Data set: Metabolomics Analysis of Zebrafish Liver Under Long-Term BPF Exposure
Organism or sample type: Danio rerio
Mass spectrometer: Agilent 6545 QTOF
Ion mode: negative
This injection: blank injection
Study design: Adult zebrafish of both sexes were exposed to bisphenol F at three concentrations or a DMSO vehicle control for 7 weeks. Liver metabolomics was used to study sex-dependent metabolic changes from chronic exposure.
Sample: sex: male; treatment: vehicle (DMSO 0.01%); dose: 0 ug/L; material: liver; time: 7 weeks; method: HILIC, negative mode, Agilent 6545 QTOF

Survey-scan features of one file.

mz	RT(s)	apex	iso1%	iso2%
119.0	19	1.1e4	-	-
85.0	20	2.9e2	-	-
103.0	23	3.0e2	-	-
119.0	31	1.1e4	-	-
103.0	36	6.8e2	-	-
311.1	38	7.1e2	-	-
279.9	38	3.8e2	-	-
136.0	38	3.3e2	-	-
157.1	40	4.3e2	-	-
143.1	41	4.1e2	-	-
104.0	42	2.0e3	-	-
174.0	42	3.6e2	-	-
169.1	43	6.5e2	-	-
83.0	43	6.2e2	-	-
101.0	43	3.3e2	-	-
89.0	44	9.1e2	-	-
97.0	44	6.3e2	-	-
210.9	46	3.9e2	-	-
411.1	46	3.2e2	-	-
154.9	47	5.2e2	-	-
258.9	48	5.0e2	-	-
171.0	49	7.1e2	-	-
343.1	49	4.8e2	-	-
136.0	49	3.5e2	-	-
173.0	50	3.2e3	-	-
336.9	50	1.6e3	-	-
208.9	50	7.1e2	-	-
474.8	50	4.0e2	-	-
106.0	51	7.9e2	-	-
683.3	54	1.2e3	-	-
865.5	55	7.2e4	42	11
509.3	55	3.6e4	23	5
489.3	55	3.2e3	31	-
499.1	55	5.1e2	-	-
298.9	56	2.3e3	-	-
747.5	56	1.1e3	36	-
309.2	56	7.2e2	-	-
485.1	56	4.3e2	-	-
311.2	57	1.3e4	17	4
325.2	57	1.1e4	18	4
